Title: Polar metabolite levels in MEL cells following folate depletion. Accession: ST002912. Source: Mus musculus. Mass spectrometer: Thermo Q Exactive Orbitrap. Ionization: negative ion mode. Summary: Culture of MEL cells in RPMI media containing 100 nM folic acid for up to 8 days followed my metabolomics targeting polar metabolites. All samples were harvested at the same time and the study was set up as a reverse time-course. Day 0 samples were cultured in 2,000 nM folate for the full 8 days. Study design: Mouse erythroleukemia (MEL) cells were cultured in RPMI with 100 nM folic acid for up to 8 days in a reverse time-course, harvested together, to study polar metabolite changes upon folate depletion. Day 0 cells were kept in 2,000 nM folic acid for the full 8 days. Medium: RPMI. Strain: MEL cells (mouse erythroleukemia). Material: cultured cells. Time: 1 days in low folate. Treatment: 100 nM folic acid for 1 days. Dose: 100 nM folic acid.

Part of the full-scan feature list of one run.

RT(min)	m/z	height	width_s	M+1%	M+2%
5.33	289.993	4.5e4	20	-	-
5.33	261.150	2.8e4	142	-	-
5.35	130.051	3.4e5	15	-	-
5.35	110.036	6.0e4	29	-	-
5.35	192.043	5.9e4	39	-	-
5.35	225.150	2.6e4	22	-	-
5.38	310.176	3.1e4	31	-	-
5.38	153.031	2.9e4	76	-	-
5.40	96.978	3.9e5	32	-	-
5.40	77.970	5.1e4	61	-	-
5.40	127.040	2.7e4	23	-	-
5.43	132.057	1.5e5	13	-	-
5.43	116.036	1.3e5	100	-	-
5.43	107.036	1.2e5	10	-	-
5.43	156.944	1.1e5	145	-	-
5.43	103.040	9.3e4	58	-	-
5.43	100.041	5.7e4	139	-	-
5.43	127.052	5.3e4	25	-	-
5.43	140.966	4.8e4	39	-	-
5.43	330.132	4.2e4	35	-	-
5.43	154.960	2.7e4	32	-	-
5.43	187.062	2.5e4	25	-	-
5.43	192.104	2.4e4	15	-	-
5.45	89.021	3.1e5	6	-	-
5.47	372.972	1.9e5	72	-	-
5.47	129.031	3.8e4	10	-	-
5.47	209.990	3.5e4	131	-	-
5.47	385.094	3.3e4	15	-	-
5.47	129.068	2.5e4	14	-	-
5.50	116.960	4.9e5	62	-	-
5.50	130.082	1.8e5	10	-	-
5.50	89.002	1.0e5	13	-	-
5.50	242.008	3.9e4	23	-	-
5.50	159.103	3.3e4	17	-	-
5.52	89.047	1.6e5	13	-	-
5.52	130.137	7.2e4	19	-	-
5.52	130.127	6.7e4	14	-	-
5.52	197.959	5.0e4	31	-	-
5.52	347.044	3.8e4	10	-	-
5.55	136.101	3.2e5	20	-	-
5.55	146.046	1.0e5	19	-	-
5.55	131.085	8.7e4	24	-	-
5.55	328.046	7.9e4	42	-	-
5.55	259.963	7.3e4	44	-	-
5.55	206.951	6.0e4	16	-	-
5.55	191.108	4.5e4	27	-	-
5.55	373.973	4.2e4	16	-	-
5.55	113.061	3.0e4	16	-	-
5.55	101.036	2.7e4	32	-	-
5.57	144.031	5.3e5	87	-	-
5.57	208.986	4.3e5	226	-	-
5.57	114.020	2.5e5	79	-	-
5.57	220.047	7.5e4	49	-	-
5.57	264.045	6.7e4	24	-	-
5.57	136.108	6.4e4	19	-	-
5.57	166.023	6.2e4	245	-	-
5.57	250.039	5.6e4	42	-	-
5.57	304.105	5.5e4	12	-	-
5.57	125.900	4.2e4	32	-	-
5.59	232.925	5.2e5	6	-	-
5.59	154.948	2.0e5	6	-	-
5.59	173.958	1.6e5	7	-	-
5.59	174.955	1.0e5	7	-	-
5.59	269.027	9.8e4	27	-	-
5.59	245.048	9.3e4	13	-	-
5.59	344.147	5.4e4	10	-	-
5.59	127.004	4.5e4	114	-	-
5.59	287.058	4.0e4	14	-	-
5.59	145.984	3.5e4	13	-	-
5.59	199.062	3.0e4	25	-	-
5.62	210.983	1.4e5	111	-	-
5.62	126.020	8.4e4	77	-	-
5.62	138.988	5.9e4	84	-	-
5.62	191.050	3.4e4	22	-	-
5.64	293.998	1.8e5	78	-	-
5.64	257.090	1.6e5	19	-	-
5.64	253.145	5.5e4	29	-	-
5.64	213.150	3.4e4	14	-	-
5.64	99.045	3.3e4	45	-	-
5.67	193.072	2.1e5	17	-	-
5.67	261.006	7.4e4	37	-	-
5.67	276.932	4.7e4	19	-	-
5.67	213.078	4.2e4	20	-	-
5.69	80.012	5.8e4	253	-	-
5.69	288.121	5.4e4	14	-	-
5.71	112.004	7.0e4	29	-	-
5.71	168.051	7.0e4	97	-	-
5.71	145.034	4.8e4	45	-	-
5.71	175.062	3.6e4	9	-	-
5.71	257.240	3.4e4	11	-	-
5.74	327.181	6.5e4	10	-	-
5.74	118.958	5.9e4	27	-	-
5.74	192.002	4.2e4	19	-	-
5.74	156.952	2.6e4	12	-	-
5.76	214.084	4.2e5	16	-	-
5.76	251.016	3.9e4	43	-	-
5.76	151.052	3.2e4	13	-	-
5.76	138.056	2.6e4	13	-	-
5.79	86.025	4.0e4	172	-	-
5.81	89.047	2.2e5	27	-	-
